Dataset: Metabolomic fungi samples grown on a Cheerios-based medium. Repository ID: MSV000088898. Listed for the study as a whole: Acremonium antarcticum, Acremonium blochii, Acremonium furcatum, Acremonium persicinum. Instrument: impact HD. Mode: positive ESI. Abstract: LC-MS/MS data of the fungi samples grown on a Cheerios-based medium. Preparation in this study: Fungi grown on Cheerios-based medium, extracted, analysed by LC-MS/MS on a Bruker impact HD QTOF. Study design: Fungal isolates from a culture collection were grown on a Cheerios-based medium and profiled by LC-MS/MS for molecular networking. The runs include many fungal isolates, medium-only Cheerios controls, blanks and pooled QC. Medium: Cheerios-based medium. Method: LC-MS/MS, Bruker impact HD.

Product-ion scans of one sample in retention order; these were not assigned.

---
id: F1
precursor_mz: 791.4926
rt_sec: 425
mz_array: [279.1561, 355.1544, 397.1659, 679.3655, 735.4286, 736.4343, 737.4396, 791.4926]
intensity_array: [1, 1, 1, 1, 5, 2, 1, 100]

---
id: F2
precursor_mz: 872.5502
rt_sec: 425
mz_array: [123.0399, 137.0567, 181.0839, 197.0778, 209.0787, 253.1059, 255.1199, 267.1205, 309.1661, 390.1905, 455.2229, 488.3008, 605.3970, 791.4922, 812.5344, 816.4882, 818.5046, 872.5504]
intensity_array: [2, 1, 1, 1, 1, 1, 2, 1, 1, 1, 1, 1, 1, 2, 1, 2, 2, 100]

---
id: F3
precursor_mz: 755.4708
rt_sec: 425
mz_array: [123.0408, 137.0555, 181.0818, 195.0981, 197.0771, 209.0784, 237.1082, 255.1193, 267.1199, 329.1613, 331.1529, 385.1867, 433.2231, 625.3300, 699.4066, 700.4117, 753.4565, 755.4718]
intensity_array: [2, 1, 1, 1, 1, 1, 1, 1, 1, 1, 1, 1, 1, 1, 4, 2, 2, 100]

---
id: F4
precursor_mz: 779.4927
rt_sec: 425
mz_array: [123.0407, 137.0562, 181.0849, 195.0977, 197.0774, 209.0817, 219.0217, 255.1195, 267.1201, 277.1079, 313.1633, 329.1543, 403.1984, 723.4108, 776.5283, 777.3717, 777.4765, 779.4914]
intensity_array: [6, 5, 3, 5, 3, 5, 3, 6, 5, 3, 3, 4, 3, 3, 8, 3, 34, 100]

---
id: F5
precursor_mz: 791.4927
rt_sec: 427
mz_array: [661.3562, 735.4294, 736.4327, 737.4371, 791.4929]
intensity_array: [1, 5, 2, 1, 100]

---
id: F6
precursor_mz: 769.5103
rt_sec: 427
mz_array: [181.0483, 269.0809, 287.0913, 289.1071, 305.1016, 315.0856, 333.0977, 334.1009, 343.1545, 351.1080, 361.0923, 371.1485, 379.1026, 389.1601, 435.1656, 445.2222, 446.2256, 463.2357]
intensity_array: [16, 24, 31, 18, 20, 69, 100, 17, 22, 55, 26, 28, 56, 64, 25, 60, 18, 18]

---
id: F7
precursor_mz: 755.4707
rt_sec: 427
mz_array: [123.0418, 137.0567, 181.0122, 197.0788, 209.0760, 253.1049, 375.3094, 376.3117, 381.1878, 439.2305, 485.3453, 527.3474, 573.3530, 699.4090, 735.3545, 736.3460, 753.4567, 755.4709]
intensity_array: [3, 4, 9, 2, 3, 3, 2, 4, 3, 2, 2, 2, 3, 3, 5, 2, 4, 100]

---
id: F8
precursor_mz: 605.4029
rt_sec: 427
mz_array: [123.0405, 137.0563, 161.0592, 189.0549, 193.0829, 195.0995, 197.0762, 207.0641, 209.0790, 225.0762, 433.2589, 490.3134, 493.2800, 545.3836, 546.3856, 602.4397, 603.4450, 605.4037]
intensity_array: [7, 7, 5, 5, 10, 6, 10, 17, 5, 40, 14, 5, 10, 22, 9, 20, 12, 100]

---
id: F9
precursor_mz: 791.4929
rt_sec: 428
mz_array: [279.1568, 661.3592, 735.4304, 736.4325, 737.4342, 788.5232, 791.4929]
intensity_array: [1, 1, 4, 2, 1, 1, 100]

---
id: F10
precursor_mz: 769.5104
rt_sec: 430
mz_array: [241.0850, 269.0808, 270.0838, 287.0929, 315.0856, 315.1589, 333.0974, 343.1541, 344.1557, 361.1626, 371.1504, 389.2325, 417.2274, 445.2223, 491.2996, 519.2964, 766.5148, 767.4730]
intensity_array: [25, 100, 18, 17, 10, 19, 11, 41, 12, 13, 20, 14, 49, 26, 18, 21, 11, 26]

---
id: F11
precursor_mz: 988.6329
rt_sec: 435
mz_array: [932.5728, 933.5676, 986.6176, 988.6321]
intensity_array: [1, 1, 8, 100]

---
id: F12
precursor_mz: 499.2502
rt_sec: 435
mz_array: [123.0414, 137.0565, 177.0876, 179.0674, 179.1034, 181.0831, 183.0631, 193.0810, 195.0962, 197.0764, 209.0797, 237.1109, 251.1242, 253.1034, 255.1214, 267.1181, 295.1504, 311.1460]
intensity_array: [100, 43, 25, 26, 27, 64, 28, 30, 31, 27, 35, 72, 24, 30, 40, 23, 32, 25]

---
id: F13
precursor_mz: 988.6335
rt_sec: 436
mz_array: [932.5683, 933.5713, 986.6179, 988.6325]
intensity_array: [2, 1, 12, 100]

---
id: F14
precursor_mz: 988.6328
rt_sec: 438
mz_array: [123.0423, 181.0857, 930.5541, 932.5676, 933.5786, 986.6175, 988.6328]
intensity_array: [1, 1, 1, 1, 1, 33, 100]

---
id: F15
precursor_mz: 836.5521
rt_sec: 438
mz_array: [123.0414, 137.0546, 197.0768, 209.0799, 223.0903, 237.1091, 255.1214, 329.1601, 394.2021, 484.2697, 512.2656, 558.3424, 586.3383, 688.4039, 689.4052, 734.4865, 735.4907, 836.5511]
intensity_array: [7, 6, 6, 5, 4, 5, 5, 5, 4, 8, 8, 5, 9, 14, 10, 7, 4, 100]

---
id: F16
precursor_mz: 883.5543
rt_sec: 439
mz_array: [123.0422, 137.0582, 165.0511, 181.0841, 193.0816, 209.0786, 237.1114, 269.1356, 295.1529, 367.1707, 455.2169, 505.2258, 541.2980, 827.4941, 881.4252, 881.5414, 881.6219, 883.5549]
intensity_array: [5, 3, 2, 2, 2, 2, 2, 2, 3, 2, 2, 2, 2, 3, 3, 9, 5, 100]

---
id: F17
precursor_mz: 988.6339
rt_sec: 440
mz_array: [123.0417, 137.0567, 179.1052, 181.0845, 195.1002, 197.0767, 209.0768, 253.1044, 267.1160, 311.1466, 323.1463, 329.1524, 395.1729, 553.2999, 932.5783, 933.5745, 986.6215, 988.6355]
intensity_array: [2, 2, 1, 1, 2, 1, 1, 1, 2, 1, 1, 1, 1, 1, 2, 2, 16, 100]

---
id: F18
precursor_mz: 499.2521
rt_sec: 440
mz_array: [121.0602, 123.0406, 137.0579, 138.0645, 179.0657, 179.1023, 181.0843, 183.0624, 195.0982, 197.0784, 209.0781, 223.0941, 237.1086, 251.1212, 255.1205, 267.1208, 295.1505, 499.2531]
intensity_array: [30, 100, 59, 29, 38, 24, 75, 32, 41, 28, 35, 54, 61, 31, 49, 48, 60, 33]

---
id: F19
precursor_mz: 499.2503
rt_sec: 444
mz_array: [123.0399, 137.0558, 181.0822, 183.0600, 193.0829, 195.0997, 197.0760, 209.0789, 223.0941, 235.1310, 237.1097, 251.1253, 255.1220, 295.1523, 309.1661, 367.1740, 497.2327, 497.2747]
intensity_array: [100, 40, 81, 32, 29, 47, 39, 25, 36, 32, 76, 27, 33, 44, 45, 24, 31, 28]

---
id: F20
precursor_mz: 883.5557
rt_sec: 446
mz_array: [459.2338, 827.4935, 828.5015, 881.5359, 883.5545]
intensity_array: [1, 2, 1, 1, 100]

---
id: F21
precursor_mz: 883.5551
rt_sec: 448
mz_array: [123.0384, 124.0471, 181.0811, 195.1015, 197.0763, 209.0771, 211.0928, 237.1060, 251.1250, 385.1779, 399.2048, 431.1883, 443.2236, 827.4927, 828.5024, 881.4584, 881.5381, 883.5542]
intensity_array: [3, 1, 1, 1, 1, 1, 1, 1, 1, 1, 1, 1, 1, 3, 1, 1, 2, 100]

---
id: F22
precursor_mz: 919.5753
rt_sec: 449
mz_array: [863.5141, 864.5168, 916.6151, 919.5760]
intensity_array: [2, 1, 1, 100]

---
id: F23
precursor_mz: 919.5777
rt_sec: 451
mz_array: [123.0413, 266.1496, 279.1558, 407.2429, 863.5168, 864.5160, 916.6192, 919.5768]
intensity_array: [1, 1, 1, 1, 2, 1, 1, 100]

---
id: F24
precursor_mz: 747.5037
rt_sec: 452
mz_array: [123.0407, 137.0568, 181.0819, 197.0774, 209.0794, 223.0939, 237.1100, 253.1023, 255.1176, 267.1146, 311.1504, 313.1608, 329.1587, 385.1864, 443.2232, 691.4460, 745.4890, 747.5026]
intensity_array: [3, 2, 2, 3, 2, 2, 2, 3, 4, 1, 1, 2, 2, 2, 2, 3, 17, 100]

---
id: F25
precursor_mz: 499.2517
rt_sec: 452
mz_array: [123.0412, 137.0563, 179.0680, 179.1037, 181.0820, 193.0792, 195.0990, 197.0773, 209.0769, 221.1149, 223.0924, 235.1310, 237.1108, 255.1200, 295.1530, 369.1922, 497.2334, 499.2541]
intensity_array: [100, 65, 29, 29, 48, 24, 45, 35, 31, 22, 30, 38, 55, 37, 33, 23, 23, 27]

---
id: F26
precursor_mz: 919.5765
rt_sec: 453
mz_array: [123.0412, 137.0566, 181.0843, 197.0770, 209.0768, 211.0923, 221.1145, 237.1093, 253.1048, 255.1187, 265.1040, 283.1147, 517.2624, 863.5164, 864.5196, 916.6157, 917.6234, 919.5764]
intensity_array: [1, 1, 1, 1, 1, 1, 1, 1, 1, 1, 1, 1, 1, 3, 1, 2, 1, 100]

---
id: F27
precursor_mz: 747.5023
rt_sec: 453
mz_array: [123.0411, 137.0560, 138.0636, 179.0665, 195.0989, 197.0769, 209.0763, 211.0933, 237.1077, 255.1212, 329.1573, 385.1843, 387.1994, 691.4355, 692.4425, 693.4490, 745.4880, 747.5016]
intensity_array: [3, 2, 1, 1, 2, 2, 2, 1, 1, 3, 2, 2, 2, 4, 2, 1, 11, 100]

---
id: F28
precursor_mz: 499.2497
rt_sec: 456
mz_array: [121.0609, 123.0408, 137.0568, 177.0865, 179.0695, 181.0842, 193.0828, 195.0963, 197.0788, 209.0797, 223.0934, 237.1088, 251.1234, 253.1032, 255.1217, 295.1522, 497.2742, 499.2452]
intensity_array: [49, 100, 31, 39, 52, 76, 53, 50, 44, 58, 56, 67, 31, 38, 88, 42, 33, 31]

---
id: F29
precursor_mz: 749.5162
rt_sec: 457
mz_array: [123.0401, 137.0572, 181.0820, 183.0639, 195.0995, 197.0761, 223.0925, 237.1067, 251.0900, 255.1189, 271.1191, 329.1571, 385.1841, 387.1988, 691.4307, 693.4507, 747.5020, 749.5166]
intensity_array: [3, 2, 2, 1, 1, 1, 1, 1, 1, 2, 1, 1, 1, 1, 1, 4, 30, 100]

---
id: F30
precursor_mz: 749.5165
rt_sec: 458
mz_array: [123.0414, 137.0558, 197.0761, 209.0766, 223.0927, 233.0796, 251.0895, 252.0977, 255.1202, 269.1007, 329.1577, 385.1805, 387.1995, 575.3601, 687.4766, 693.4572, 747.5018, 749.5154]
intensity_array: [3, 2, 2, 1, 1, 2, 9, 1, 3, 2, 2, 2, 2, 2, 2, 4, 30, 100]

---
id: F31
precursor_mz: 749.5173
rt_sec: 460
mz_array: [123.0396, 137.0560, 181.0818, 209.0771, 233.0829, 237.1076, 251.0909, 253.1405, 255.1232, 267.1201, 269.1027, 415.1933, 575.3524, 687.4819, 688.4880, 693.4572, 747.5042, 749.5179]
intensity_array: [5, 3, 3, 3, 4, 3, 9, 3, 3, 2, 8, 2, 3, 5, 4, 4, 45, 100]

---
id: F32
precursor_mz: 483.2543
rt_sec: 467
mz_array: [121.0615, 123.0404, 137.0563, 181.0836, 193.0835, 195.0989, 209.0788, 221.1163, 223.0928, 235.1323, 237.1093, 253.1054, 277.1416, 295.1523, 351.1749, 353.1942, 481.2430, 483.2595]
intensity_array: [54, 100, 50, 96, 79, 63, 56, 51, 62, 52, 80, 49, 52, 55, 44, 45, 61, 65]

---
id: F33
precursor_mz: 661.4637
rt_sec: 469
mz_array: [123.0410, 181.0826, 195.0973, 197.0787, 207.0646, 209.0785, 223.0935, 225.0748, 237.1103, 255.1197, 329.1581, 341.1544, 489.3192, 601.4431, 602.4429, 658.5016, 659.5065, 661.4649]
intensity_array: [26, 19, 14, 15, 12, 14, 12, 52, 12, 22, 23, 19, 19, 24, 12, 41, 35, 100]

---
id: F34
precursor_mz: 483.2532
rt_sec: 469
mz_array: [121.0629, 123.0409, 137.0577, 177.0871, 179.0665, 181.0829, 183.0615, 195.0972, 209.0783, 223.0912, 235.1309, 237.1072, 251.1245, 255.1183, 267.1190, 277.1377, 295.1520, 483.2545]
intensity_array: [34, 100, 49, 56, 34, 77, 42, 52, 32, 34, 51, 59, 33, 34, 33, 34, 48, 40]

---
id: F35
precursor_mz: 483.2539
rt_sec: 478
mz_array: [122.0961, 123.0400, 137.0554, 179.0662, 181.0821, 193.0821, 195.0979, 209.0768, 223.0923, 235.1301, 237.1091, 239.0861, 253.1416, 255.1188, 277.1451, 295.1508, 481.2450, 483.2503]
intensity_array: [46, 100, 38, 33, 54, 46, 55, 41, 39, 30, 80, 32, 37, 30, 32, 42, 27, 26]

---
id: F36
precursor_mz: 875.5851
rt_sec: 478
mz_array: [123.0415, 137.0542, 181.0822, 195.0985, 197.0768, 211.0946, 223.0923, 237.1071, 251.1276, 255.1220, 325.1611, 327.1397, 441.2112, 443.2298, 459.2221, 529.2687, 873.5681, 875.5855]
intensity_array: [9, 3, 4, 5, 3, 3, 3, 3, 3, 5, 4, 3, 3, 3, 2, 3, 12, 100]

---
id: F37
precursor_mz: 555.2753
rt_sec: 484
mz_array: [123.0398, 137.0576, 165.0500, 179.0670, 179.1033, 181.0831, 193.0823, 195.0967, 197.0784, 209.0766, 221.1133, 235.1305, 237.1097, 251.0860, 253.1037, 269.1307, 295.1489, 351.1757]
intensity_array: [100, 41, 22, 27, 19, 55, 20, 38, 20, 22, 19, 24, 44, 18, 22, 18, 26, 18]

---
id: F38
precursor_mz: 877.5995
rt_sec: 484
mz_array: [123.0418, 181.0804, 195.0992, 209.0750, 221.1145, 237.1066, 253.1016, 255.1192, 269.1346, 351.1731, 369.1924, 383.1718, 441.2218, 459.2223, 471.2182, 515.2484, 875.5846, 877.5991]
intensity_array: [5, 5, 3, 2, 2, 3, 3, 3, 2, 2, 2, 3, 2, 2, 3, 2, 31, 100]

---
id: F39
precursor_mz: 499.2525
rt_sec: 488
mz_array: [121.0629, 123.0410, 137.0559, 163.0711, 181.0835, 193.0840, 195.0978, 197.0793, 209.0797, 223.0958, 235.1296, 237.1095, 251.1244, 255.1229, 295.1507, 369.1911, 497.2678, 499.2531]
intensity_array: [27, 100, 38, 30, 83, 29, 53, 69, 34, 40, 44, 73, 27, 58, 43, 33, 30, 27]

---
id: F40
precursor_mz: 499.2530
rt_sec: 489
mz_array: [123.0420, 137.0563, 179.0677, 181.0851, 193.0833, 195.1003, 197.0786, 209.0775, 223.0943, 235.1300, 237.1078, 251.1268, 253.1057, 253.1423, 255.1212, 267.1212, 295.1518, 497.2770]
intensity_array: [100, 66, 62, 85, 45, 43, 51, 51, 37, 35, 66, 43, 45, 42, 48, 53, 60, 37]

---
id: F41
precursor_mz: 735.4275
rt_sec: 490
mz_array: [123.0404, 193.0814, 195.1003, 197.0786, 209.0797, 237.1110, 255.1232, 307.1598, 313.1057, 329.1588, 341.1023, 342.1066, 375.3047, 376.3068, 377.3185, 385.1806, 387.2012, 735.4365]
intensity_array: [8, 6, 7, 7, 7, 5, 8, 5, 6, 5, 100, 17, 12, 6, 5, 6, 5, 5]

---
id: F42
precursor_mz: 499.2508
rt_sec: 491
mz_array: [123.0408, 137.0566, 165.0499, 179.0696, 179.1027, 181.0823, 193.0829, 195.0987, 197.0778, 209.0778, 223.0957, 237.1088, 253.1045, 255.1189, 267.1183, 293.1382, 295.1508, 499.2567]
intensity_array: [100, 36, 24, 23, 26, 69, 34, 62, 27, 22, 37, 60, 35, 49, 25, 22, 23, 35]

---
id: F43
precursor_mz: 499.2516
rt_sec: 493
mz_array: [123.0405, 137.0567, 138.0638, 181.0831, 183.0617, 193.0832, 195.0986, 197.0762, 209.0778, 237.1093, 251.1242, 253.1056, 255.1211, 267.1230, 295.1502, 309.1669, 367.1716, 499.2515]
intensity_array: [100, 53, 21, 60, 27, 25, 44, 29, 38, 55, 24, 22, 23, 22, 22, 22, 24, 22]

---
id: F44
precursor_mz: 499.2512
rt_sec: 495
mz_array: [121.0615, 123.0410, 137.0564, 163.0698, 179.0678, 181.0823, 195.0989, 197.0795, 209.0770, 223.0942, 237.1100, 251.1250, 253.1038, 255.1197, 295.1484, 309.1678, 369.1877, 499.2522]
intensity_array: [34, 100, 49, 26, 29, 78, 51, 35, 35, 39, 75, 38, 25, 58, 39, 27, 24, 35]

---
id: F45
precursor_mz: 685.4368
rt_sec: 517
mz_array: [685.4370]
intensity_array: [100]

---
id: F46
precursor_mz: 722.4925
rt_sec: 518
mz_array: [439.2035, 440.2088, 495.2673, 496.2702, 551.3290, 552.3322, 607.3919, 608.3956, 609.3967, 663.4548, 664.4575, 685.4365, 686.4407]
intensity_array: [3, 1, 13, 4, 14, 5, 13, 5, 1, 8, 4, 100, 20]

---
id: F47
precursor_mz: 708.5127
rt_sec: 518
mz_array: [123.0445, 237.1101, 403.2013, 439.2029, 495.2659, 496.2665, 551.3275, 552.3334, 553.3392, 607.3912, 608.3936, 609.3961, 663.4556, 664.4588, 665.4670, 670.4611, 687.4783, 688.4724]
intensity_array: [6, 8, 6, 14, 100, 24, 89, 30, 7, 97, 50, 8, 78, 26, 7, 6, 27, 14]

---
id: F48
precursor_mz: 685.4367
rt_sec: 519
mz_array: [685.4366]
intensity_array: [100]

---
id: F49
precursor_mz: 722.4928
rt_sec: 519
mz_array: [123.0409, 197.0795, 329.1534, 439.2061, 495.2661, 496.2680, 551.3289, 552.3336, 607.3914, 608.3950, 609.4046, 663.4554, 664.4589, 685.4364, 686.4397]
intensity_array: [1, 1, 1, 1, 8, 3, 10, 3, 9, 3, 1, 5, 3, 100, 20]

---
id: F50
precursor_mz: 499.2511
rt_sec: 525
mz_array: [123.0405, 137.0556, 179.0670, 181.0838, 193.0836, 195.1000, 209.0774, 223.0952, 237.1093, 251.1254, 253.1024, 255.1194, 267.1169, 293.1703, 295.1497, 309.1711, 311.1471, 369.1910]
intensity_array: [73, 51, 25, 100, 28, 40, 40, 33, 45, 32, 27, 51, 27, 24, 41, 27, 29, 24]

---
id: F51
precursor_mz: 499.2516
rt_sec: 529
mz_array: [123.0404, 137.0556, 179.0684, 181.0818, 193.0826, 195.0983, 197.0784, 209.0799, 223.0937, 235.1321, 237.1090, 251.1235, 253.1064, 255.1189, 295.1545, 309.1667, 311.1481, 497.2769]
intensity_array: [100, 40, 23, 67, 20, 35, 19, 22, 32, 40, 25, 24, 27, 28, 39, 22, 18, 18]

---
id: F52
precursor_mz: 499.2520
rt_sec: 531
mz_array: [123.0409, 137.0563, 177.0871, 179.0658, 181.0832, 183.0636, 193.0850, 195.0989, 197.0750, 209.0768, 221.1171, 237.1085, 251.1256, 253.1405, 255.1189, 295.1498, 369.1871, 497.2399]
intensity_array: [100, 41, 25, 26, 60, 29, 23, 34, 28, 40, 22, 39, 37, 26, 26, 39, 29, 23]

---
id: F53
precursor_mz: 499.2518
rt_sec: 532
mz_array: [123.0413, 137.0563, 179.0680, 181.0829, 183.0632, 193.0833, 195.0970, 197.0775, 209.0773, 235.1311, 237.1081, 251.1264, 253.1014, 255.1205, 267.1215, 295.1514, 497.2702, 499.2563]
intensity_array: [100, 60, 41, 81, 33, 31, 61, 44, 37, 44, 66, 52, 41, 72, 36, 65, 34, 42]

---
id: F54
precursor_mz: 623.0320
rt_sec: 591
mz_array: [204.9704, 289.9432, 291.9427, 331.9547, 336.9500, 351.9627, 373.9633, 393.9732, 413.9702, 415.9685, 455.9913, 457.9681, 475.9942, 477.9894, 540.0063, 541.0011, 558.0180, 623.0323]
intensity_array: [6, 4, 6, 6, 4, 18, 6, 18, 10, 10, 22, 4, 26, 43, 100, 13, 28, 97]

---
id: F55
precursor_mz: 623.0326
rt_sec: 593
mz_array: [204.9752, 206.9709, 274.9315, 287.9486, 289.9383, 331.9575, 351.9563, 393.9744, 395.9543, 413.9846, 415.9702, 455.9854, 475.9933, 477.9896, 540.0082, 541.0087, 558.0167, 623.0331]
intensity_array: [7, 6, 5, 7, 6, 8, 8, 13, 4, 13, 14, 9, 14, 33, 75, 11, 21, 100]

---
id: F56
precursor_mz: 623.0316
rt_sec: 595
mz_array: [274.9320, 289.9398, 291.9385, 331.9523, 333.9513, 351.9622, 353.9525, 393.9722, 413.9787, 415.9756, 455.9884, 475.9886, 477.9889, 478.9949, 540.0067, 541.0105, 558.0145, 623.0333]
intensity_array: [6, 7, 5, 9, 5, 6, 6, 15, 9, 13, 11, 12, 22, 5, 100, 16, 18, 82]

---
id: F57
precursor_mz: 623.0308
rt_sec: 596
mz_array: [204.9708, 208.9662, 287.9449, 289.9419, 311.9489, 331.9502, 351.9572, 373.9670, 393.9665, 413.9755, 415.9689, 455.9895, 475.9908, 477.9884, 540.0059, 541.0114, 558.0170, 623.0339]
intensity_array: [5, 6, 4, 6, 4, 9, 7, 4, 17, 7, 8, 18, 16, 21, 77, 10, 21, 100]

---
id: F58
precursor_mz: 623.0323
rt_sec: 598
mz_array: [267.9427, 289.9406, 331.9564, 351.9599, 353.9530, 393.9687, 395.9691, 413.9792, 415.9724, 455.9856, 457.9857, 475.9938, 477.9879, 478.9856, 540.0034, 541.0110, 558.0197, 623.0309]
intensity_array: [6, 6, 14, 15, 5, 11, 5, 14, 11, 27, 5, 17, 41, 7, 86, 8, 22, 100]
